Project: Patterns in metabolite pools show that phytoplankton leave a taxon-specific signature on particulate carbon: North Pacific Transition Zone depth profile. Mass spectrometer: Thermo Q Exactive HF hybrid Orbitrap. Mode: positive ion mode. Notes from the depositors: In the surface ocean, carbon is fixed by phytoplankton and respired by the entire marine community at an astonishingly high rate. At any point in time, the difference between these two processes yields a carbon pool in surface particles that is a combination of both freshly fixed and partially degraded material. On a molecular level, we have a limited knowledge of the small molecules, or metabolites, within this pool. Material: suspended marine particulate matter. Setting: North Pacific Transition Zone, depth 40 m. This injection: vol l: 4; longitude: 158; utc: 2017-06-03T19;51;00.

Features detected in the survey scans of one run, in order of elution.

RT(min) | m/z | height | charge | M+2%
13.27 | 440.117 | 1.3e5 | - | -
13.27 | 445.072 | 1.3e5 | - | -
13.27 | 140.011 | 8.2e4 | - | -
13.28 | 630.071 | 1.0e5 | - | -
13.28 | 652.053 | 5.9e4 | - | -
13.28 | 467.054 | 5.5e4 | - | -
13.28 | 212.043 | 5.3e4 | - | -
13.28 | 204.087 | 4.3e4 | - | -
13.30 | 325.043 | 2.3e5 | 1 | -
13.30 | 608.089 | 1.8e5 | 1 | -
13.30 | 625.116 | 1.0e5 | - | -
13.30 | 213.094 | 9.4e4 | - | -
13.30 | 444.271 | 8.1e4 | - | -
13.30 | 369.007 | 6.7e4 | - | -
13.30 | 342.070 | 4.0e4 | - | -
13.32 | 432.220 | 4.4e4 | - | -
13.33 | 116.119 | 1.8e5 | - | -
13.33 | 347.025 | 1.3e5 | - | -
13.39 | 522.203 | 8.2e4 | 1 | -
13.39 | 235.093 | 4.6e4 | - | -
13.41 | 527.159 | 7.5e4 | - | -
13.42 | 373.093 | 9.8e4 | - | -
13.42 | 296.030 | 4.0e4 | - | -
13.44 | 246.218 | 2.3e5 | - | -
13.44 | 290.146 | 6.5e4 | - | -
13.46 | 335.074 | 1.8e5 | 1 | -
13.46 | 357.056 | 8.9e4 | - | -
13.46 | 190.993 | 8.0e4 | - | -
13.50 | 173.031 | 3.8e5 | - | -
13.50 | 338.090 | 2.0e5 | - | -
13.50 | 223.075 | 1.9e5 | - | -
13.50 | 216.995 | 1.5e5 | - | -
13.50 | 195.013 | 1.1e5 | - | -
13.50 | 238.977 | 6.2e4 | - | -
13.52 | 304.162 | 1.7e5 | - | -
13.52 | 170.012 | 1.1e5 | - | -
13.52 | 245.057 | 1.0e5 | - | -
13.52 | 127.025 | 9.2e4 | - | -
13.52 | 190.057 | 4.5e4 | - | -
13.52 | 293.031 | 4.1e4 | - | -
13.55 | 111.056 | 3.4e5 | - | -
13.56 | 76.076 | 3.6e5 | - | -
13.56 | 117.103 | 3.6e5 | - | -
13.56 | 154.098 | 3.2e5 | - | -
13.56 | 131.082 | 3.0e5 | - | -
13.56 | 122.072 | 2.7e5 | - | -
13.56 | 168.113 | 2.5e5 | - | -
13.56 | 99.092 | 2.4e5 | - | -
13.56 | 132.077 | 2.4e5 | - | -
13.56 | 136.087 | 2.3e5 | - | -
13.56 | 165.114 | 1.9e5 | - | -
13.56 | 125.108 | 1.8e5 | - | -
13.56 | 114.067 | 1.8e5 | - | -
13.56 | 100.051 | 1.7e5 | - | -
13.56 | 167.093 | 1.7e5 | - | -
13.56 | 105.066 | 1.6e5 | - | -
13.56 | 138.103 | 1.5e5 | - | -
13.56 | 150.103 | 1.5e5 | - | -
13.56 | 170.092 | 1.5e5 | - | -
13.56 | 126.022 | 1.5e5 | - | -
13.56 | 89.035 | 1.4e5 | - | -
13.56 | 141.102 | 1.3e5 | - | -
13.56 | 152.082 | 1.3e5 | - | -
13.56 | 84.056 | 1.3e5 | - | -
13.56 | 157.097 | 1.2e5 | - | -
13.56 | 139.098 | 1.2e5 | - | -
13.56 | 141.066 | 1.2e5 | - | -
13.56 | 181.108 | 1.1e5 | - | -
13.56 | 127.050 | 1.0e5 | - | -
13.56 | 100.113 | 1.0e5 | - | -
13.56 | 139.988 | 9.5e4 | - | -
13.56 | 129.077 | 9.5e4 | - | -
13.56 | 74.072 | 9.4e4 | - | -
13.56 | 119.083 | 9.2e4 | - | -
13.56 | 118.062 | 9.1e4 | - | -
13.56 | 151.098 | 9.0e4 | - | -
13.56 | 88.051 | 9.0e4 | - | -
13.56 | 71.061 | 8.8e4 | - | -
13.56 | 88.087 | 8.2e4 | - | -
13.56 | 163.098 | 8.1e4 | - | -
13.56 | 182.129 | 7.5e4 | - | -
13.56 | 182.093 | 7.5e4 | - | -
13.56 | 212.986 | 7.3e4 | - | -
13.56 | 60.056 | 7.2e4 | - | -
13.56 | 127.062 | 7.1e4 | - | -
13.56 | 186.160 | 7.1e4 | - | -
13.56 | 180.113 | 6.7e4 | - | -
13.56 | 155.118 | 6.6e4 | - | -
13.56 | 177.113 | 5.3e4 | - | -
13.56 | 153.102 | 5.3e4 | - | -
13.56 | 176.092 | 4.9e4 | - | -
13.56 | 200.103 | 4.8e4 | - | -
13.56 | 135.077 | 4.4e4 | - | -
13.56 | 191.128 | 4.4e4 | - | -
13.56 | 173.129 | 4.3e4 | - | -
13.56 | 196.108 | 4.3e4 | - | -
13.56 | 134.118 | 4.2e4 | - | -
13.56 | 194.129 | 4.0e4 | - | -
13.58 | 310.036 | 3.9e4 | - | -
13.61 | 313.996 | 5.3e4 | - | -
13.63 | 370.053 | 5.0e4 | - | -
13.67 | 276.156 | 8.4e4 | - | -
13.69 | 417.152 | 9.1e4 | - | -
13.73 | 324.059 | 8.3e4 | - | -
13.73 | 346.041 | 5.6e4 | - | -
13.75 | 213.094 | 8.5e4 | - | -
13.75 | 220.888 | 3.9e4 | - | -
13.76 | 308.001 | 5.1e4 | - | -
13.81 | 165.009 | 7.2e4 | - | -
13.81 | 221.922 | 4.8e4 | - | -
13.87 | 178.993 | 2.0e5 | - | -
13.87 | 255.029 | 4.4e4 | - | -
13.89 | 200.975 | 8.7e4 | - | -
13.89 | 428.276 | 6.2e4 | - | -
13.89 | 390.080 | 5.9e4 | - | -
13.92 | 167.007 | 4.0e4 | - | -
13.94 | 88.076 | 3.0e5 | - | -
13.94 | 64.016 | 2.9e5 | - | -
13.94 | 357.098 | 8.0e4 | - | -
13.94 | 262.213 | 5.8e4 | - | -
13.95 | 111.056 | 2.8e5 | 1 | -
13.95 | 213.094 | 7.9e4 | - | -
13.97 | 63.058 | 4.9e4 | - | -
13.98 | 63.065 | 2.8e5 | - | -
14.00 | 99.056 | 2.5e5 | - | -
14.05 | 162.929 | 7.3e4 | - | -
14.08 | 286.990 | 5.7e4 | - | -
14.09 | 428.037 | 1.8e5 | 1 | -
14.11 | 167.013 | 4.4e4 | - | -
14.12 | 157.029 | 4.6e4 | - | -
14.14 | 202.922 | 1.1e5 | - | -
14.14 | 164.067 | 7.2e4 | - | -
14.15 | 540.211 | 1.1e5 | - | -
14.15 | 450.019 | 6.3e4 | - | -
14.15 | 200.983 | 6.0e4 | - | -
14.15 | 684.256 | 5.6e4 | - | -
14.23 | 403.135 | 7.2e4 | - | -
14.23 | 256.059 | 5.9e4 | - | -
14.25 | 388.073 | 1.1e5 | 1 | -
14.25 | 203.956 | 1.0e5 | - | -
14.25 | 147.113 | 9.6e4 | - | -
14.26 | 140.021 | 7.8e4 | - | -
14.26 | 410.055 | 5.2e4 | - | -
14.31 | 62.982 | 1.7e5 | - | -
14.31 | 149.977 | 4.8e4 | - | -
14.32 | 212.033 | 6.9e4 | - | -
14.32 | 136.950 | 4.2e4 | - | -
14.34 | 291.069 | 1.1e5 | - | -
14.34 | 290.035 | 8.4e4 | - | -
14.34 | 182.024 | 6.5e4 | - | -
14.34 | 144.928 | 5.8e4 | - | -
14.34 | 356.006 | 4.9e4 | - | -
14.34 | 96.958 | 4.5e4 | - | -
14.37 | 171.959 | 4.3e4 | - | -
14.38 | 64.017 | 2.8e5 | - | -
14.38 | 308.197 | 1.5e5 | - | -
14.38 | 272.970 | 9.5e4 | - | -
14.38 | 391.032 | 5.1e4 | - | -
14.40 | 164.921 | 2.2e5 | - | -
14.40 | 369.051 | 1.3e5 | - | -
14.40 | 354.026 | 1.2e5 | - | -
14.40 | 231.207 | 5.5e4 | - | -
14.41 | 142.939 | 2.8e5 | - | -
14.41 | 183.965 | 1.3e5 | - | -
14.41 | 84.045 | 8.9e4 | - | -
14.41 | 213.094 | 7.6e4 | - | -
14.41 | 364.065 | 3.9e4 | - | -
14.43 | 414.989 | 5.7e4 | - | -
14.43 | 262.051 | 5.4e4 | - | -
14.43 | 398.994 | 4.4e4 | - | -
14.46 | 105.954 | 1.2e5 | - | -
14.48 | 260.001 | 3.5e5 | - | -
14.48 | 278.179 | 2.4e5 | 2 | -
14.49 | 481.903 | 3.0e5 | - | -
14.49 | 333.968 | 2.2e5 | - | -
14.49 | 407.936 | 1.5e5 | - | -
14.49 | 249.027 | 7.8e4 | - | -
14.49 | 179.010 | 5.4e4 | - | -
14.49 | 133.425 | 4.2e4 | - | -
14.51 | 364.013 | 3.7e5 | - | -
14.51 | 130.159 | 2.1e5 | - | -
14.51 | 711.892 | 1.2e5 | - | -
14.51 | 366.010 | 5.0e4 | - | -
14.51 | 292.048 | 4.8e4 | - | -
14.51 | 871.974 | 4.3e4 | - | -
14.51 | 132.633 | 4.0e4 | - | -
14.52 | 651.499 | 3.7e5 | 1 | -
14.52 | 577.973 | 3.0e5 | 1 | -
14.52 | 823.491 | 2.9e5 | - | -
14.52 | 596.996 | 2.9e5 | - | -
14.52 | 535.506 | 2.8e5 | - | -
14.52 | 882.485 | 2.6e5 | 1 | -
14.52 | 767.492 | 2.5e5 | - | -
14.52 | 116.001 | 2.3e5 | - | -
14.52 | 134.025 | 2.3e5 | - | -
14.52 | 880.988 | 2.1e5 | 1 | 25
14.52 | 708.498 | 2.0e5 | 1 | -
14.52 | 826.985 | 1.5e5 | - | -
14.52 | 593.503 | 9.4e4 | 1 | -
14.52 | 241.003 | 5.4e4 | - | -
14.52 | 483.899 | 4.8e4 | - | -
14.52 | 814.478 | 4.6e4 | - | -
14.52 | 804.980 | 4.5e4 | - | -
14.54 | 711.991 | 3.1e5 | - | -
14.54 | 345.989 | 2.9e5 | - | -
14.54 | 690.971 | 2.6e5 | - | -
14.54 | 366.909 | 2.0e5 | - | -
14.54 | 765.994 | 1.7e5 | 1 | 27
14.54 | 231.994 | 1.0e5 | - | -
14.54 | 456.885 | 8.8e4 | - | -
14.54 | 122.547 | 6.9e4 | - | -
14.54 | 161.059 | 5.3e4 | - | -
14.54 | 227.525 | 4.9e4 | - | -
14.54 | 598.893 | 4.3e4 | - | -
14.54 | 713.888 | 4.1e4 | - | -
14.54 | 102.034 | 4.0e4 | - | -
14.55 | 826.885 | 5.4e4 | - | -
14.57 | 178.123 | 2.4e5 | - | -
14.57 | 126.103 | 2.0e5 | - | -
14.57 | 595.998 | 1.8e5 | - | -
14.57 | 596.897 | 1.7e5 | - | -
14.57 | 824.490 | 1.5e5 | - | -
14.57 | 536.505 | 1.4e5 | - | -
14.57 | 482.000 | 1.2e5 | - | -
14.57 | 482.965 | 1.1e5 | - | -
14.57 | 103.087 | 9.0e4 | - | -
14.57 | 576.976 | 8.8e4 | - | -
14.57 | 768.490 | 6.0e4 | - | -
14.57 | 149.117 | 5.4e4 | - | -
14.57 | 536.006 | 5.4e4 | - | -
14.57 | 347.985 | 5.1e4 | - | -
14.58 | 134.027 | 2.5e5 | - | -
14.58 | 292.942 | 2.1e5 | - | -
14.58 | 651.001 | 1.1e5 | 1 | -
14.58 | 692.968 | 9.5e4 | - | -
14.58 | 232.999 | 8.6e4 | - | -
14.58 | 712.953 | 8.4e4 | - | -
14.58 | 367.007 | 6.2e4 | - | -
14.58 | 252.022 | 4.2e4 | - | -
14.60 | 84.064 | 3.3e5 | - | -
14.64 | 597.959 | 1.1e5 | - | -
14.64 | 134.034 | 4.1e4 | - | -
14.66 | 367.971 | 1.1e5 | - | -
14.66 | 458.883 | 1.0e5 | - | -
14.66 | 825.487 | 5.8e4 | - | -
14.66 | 101.108 | 5.2e4 | - | -
14.69 | 324.846 | 6.2e4 | - | -
14.69 | 367.952 | 4.6e4 | - | -
14.72 | 252.013 | 6.2e4 | - | -
14.72 | 306.689 | 4.3e4 | - | -
14.77 | 665.839 | 5.9e4 | - | -
14.78 | 177.054 | 7.1e4 | - | -
14.80 | 252.977 | 2.2e5 | - | -
14.83 | 444.867 | 1.1e5 | - | -
14.88 | 73.077 | 4.5e4 | - | -
14.89 | 235.950 | 4.0e4 | - | -
14.95 | 292.014 | 3.4e5 | - | -
14.95 | 190.957 | 2.7e5 | - | -
14.95 | 340.081 | 6.2e4 | - | -
14.98 | 223.977 | 1.3e5 | - | -
15.01 | 442.869 | 1.1e5 | - | -
15.06 | 194.887 | 4.8e4 | - | -
15.09 | 188.958 | 2.8e5 | - | -
15.09 | 251.991 | 1.1e5 | - | -
15.13 | 192.888 | 4.6e4 | - | -
15.14 | 322.847 | 4.6e4 | - | -
15.17 | 237.911 | 2.8e5 | - | -
15.19 | 145.979 | 9.9e4 | - | -
15.19 | 219.899 | 6.2e4 | - | -
15.19 | 217.107 | 6.1e4 | - | -
15.19 | 205.155 | 5.7e4 | - | -
15.19 | 147.978 | 5.1e4 | - | -
15.19 | 149.931 | 4.2e4 | - | -
15.22 | 387.217 | 7.4e4 | - | -
15.30 | 312.909 | 4.7e4 | - | -
15.30 | 356.938 | 4.1e4 | - | -
15.39 | 397.912 | 6.2e4 | - | -
15.53 | 220.647 | 3.9e4 | - | -
15.55 | 255.085 | 1.5e5 | - | -
15.55 | 172.116 | 7.1e4 | - | -
15.55 | 399.911 | 5.8e4 | - | -
15.57 | 148.060 | 1.3e5 | - | -
15.60 | 225.207 | 7.0e4 | - | -
15.61 | 414.989 | 4.8e4 | - | -
15.66 | 613.160 | 5.2e4 | - | -
15.68 | 147.076 | 1.3e5 | - | -
15.68 | 239.139 | 1.2e5 | - | -
15.71 | 712.953 | 8.2e4 | - | -
15.71 | 398.994 | 7.4e4 | - | -
15.74 | 133.097 | 6.3e4 | - | -
15.77 | 185.128 | 5.6e4 | - | -
15.80 | 279.670 | 7.0e4 | 2 | -
15.82 | 167.123 | 3.1e5 | 2 | -
15.85 | 369.250 | 5.7e4 | - | -
15.86 | 279.168 | 2.3e5 | - | -
15.86 | 827.947 | 4.3e4 | - | -
15.88 | 179.129 | 5.9e4 | - | -
15.89 | 482.965 | 9.1e4 | - | -
15.89 | 84.045 | 6.1e4 | - | -
15.91 | 168.077 | 4.1e4 | - | -
15.99 | 97.992 | 3.0e5 | - | -
15.99 | 118.065 | 3.0e5 | - | -
15.99 | 189.135 | 6.1e4 | - | -
15.99 | 250.038 | 5.3e4 | - | -
15.99 | 357.250 | 4.7e4 | - | -
16.22 | 383.218 | 1.5e5 | - | -
16.22 | 161.129 | 9.8e4 | - | -
16.22 | 401.248 | 5.2e4 | - | -
16.22 | 74.072 | 4.3e4 | - | -
16.22 | 313.143 | 4.3e4 | - | -
16.22 | 270.279 | 4.0e4 | - | -
16.22 | 63.058 | 3.9e4 | - | -
16.27 | 308.181 | 5.7e4 | - | -
16.30 | 213.094 | 7.0e4 | - | -
16.32 | 307.679 | 1.5e5 | - | -
16.42 | 308.091 | 1.4e5 | - | -
16.49 | 487.921 | 5.2e4 | - | -
16.50 | 176.128 | 5.9e4 | - | -
16.53 | 257.150 | 4.8e4 | - | -
16.56 | 367.971 | 1.1e5 | - | -
16.67 | 161.063 | 9.1e4 | - | -
16.69 | 602.915 | 5.1e4 | - | -
16.78 | 486.859 | 7.8e4 | - | -
16.78 | 717.909 | 4.3e4 | - | -
16.80 | 372.927 | 6.0e4 | - | -
16.81 | 601.853 | 6.6e4 | - | -
16.81 | 716.847 | 5.1e4 | - | -
16.92 | 398.994 | 6.2e4 | - | -
16.94 | 412.892 | 7.4e4 | - | -
16.94 | 182.009 | 4.1e4 | - | -
16.95 | 170.570 | 2.1e5 | - | -
16.95 | 179.074 | 1.5e5 | - | -
16.95 | 277.111 | 1.0e5 | - | -
17.03 | 99.045 | 6.4e4 | - | -
17.05 | 171.066 | 1.2e5 | - | -
17.16 | 148.116 | 1.1e5 | - | -
17.17 | 484.979 | 4.6e4 | - | -
17.19 | 105.034 | 4.0e4 | - | -
17.22 | 169.095 | 1.7e5 | - | -
17.22 | 365.030 | 1.4e5 | - | -
17.22 | 267.062 | 1.2e5 | - | -
17.22 | 387.012 | 8.4e4 | - | -
17.22 | 358.201 | 4.6e4 | - | -
17.22 | 360.074 | 4.0e4 | - | -
17.24 | 191.103 | 4.9e4 | - | -
17.27 | 109.076 | 3.1e5 | - | -
17.27 | 129.102 | 2.6e5 | - | -
17.27 | 99.056 | 2.6e5 | - | -
17.27 | 103.087 | 2.5e5 | - | -
17.27 | 127.087 | 2.0e5 | - | -
17.27 | 140.082 | 1.5e5 | - | -
17.27 | 115.087 | 1.5e5 | - | -
17.27 | 122.071 | 1.5e5 | - | -
17.27 | 130.098 | 1.3e5 | - | -
17.27 | 156.991 | 1.3e5 | - | -
17.27 | 99.092 | 1.2e5 | - | -
17.27 | 593.004 | 1.1e5 | - | -
17.27 | 142.098 | 1.1e5 | - | -
17.27 | 117.103 | 1.1e5 | - | -
17.27 | 363.016 | 1.1e5 | - | -
17.27 | 131.082 | 1.1e5 | - | -
17.27 | 154.098 | 1.1e5 | - | -
17.27 | 136.087 | 1.1e5 | - | -
17.27 | 129.066 | 9.5e4 | - | -
17.27 | 168.113 | 9.2e4 | - | -
17.27 | 138.103 | 9.2e4 | - | -
17.27 | 150.103 | 8.9e4 | - | -
17.27 | 127.050 | 7.9e4 | - | -
17.27 | 141.066 | 7.6e4 | - | -
17.27 | 101.108 | 6.9e4 | - | -
17.27 | 112.076 | 6.8e4 | - | -
17.27 | 84.045 | 6.6e4 | - | -
17.27 | 100.051 | 6.5e4 | - | -
17.27 | 141.102 | 6.2e4 | - | -
17.27 | 114.067 | 5.2e4 | - | -
17.27 | 157.097 | 4.6e4 | - | -
17.27 | 132.077 | 4.4e4 | - | -
17.27 | 89.035 | 4.2e4 | - | -
17.27 | 158.986 | 4.1e4 | - | -
17.34 | 165.009 | 4.4e4 | - | -
17.41 | 207.018 | 7.5e4 | - | -
17.42 | 139.988 | 7.7e4 | - | -
17.48 | 178.986 | 8.0e4 | - | -
17.55 | 428.276 | 7.4e4 | - | -
17.55 | 473.976 | 4.8e4 | - | -
17.55 | 181.014 | 4.1e4 | - | -
17.56 | 193.002 | 6.7e4 | - | -
17.59 | 312.041 | 3.4e5 | - | -
17.59 | 357.098 | 6.4e4 | - | -
17.66 | 269.035 | 9.1e4 | - | -
17.69 | 539.160 | 2.7e5 | 1 | -
17.69 | 659.110 | 4.0e4 | - | -
17.72 | 534.205 | 7.5e4 | 1 | -
17.76 | 160.097 | 5.0e4 | - | -
17.79 | 257.153 | 2.2e5 | 1 | -
17.79 | 273.148 | 2.0e5 | 1 | -
17.79 | 127.098 | 5.2e4 | - | -
17.81 | 194.085 | 2.0e5 | - | -
17.81 | 177.123 | 9.4e4 | - | -
17.81 | 154.990 | 9.4e4 | - | -
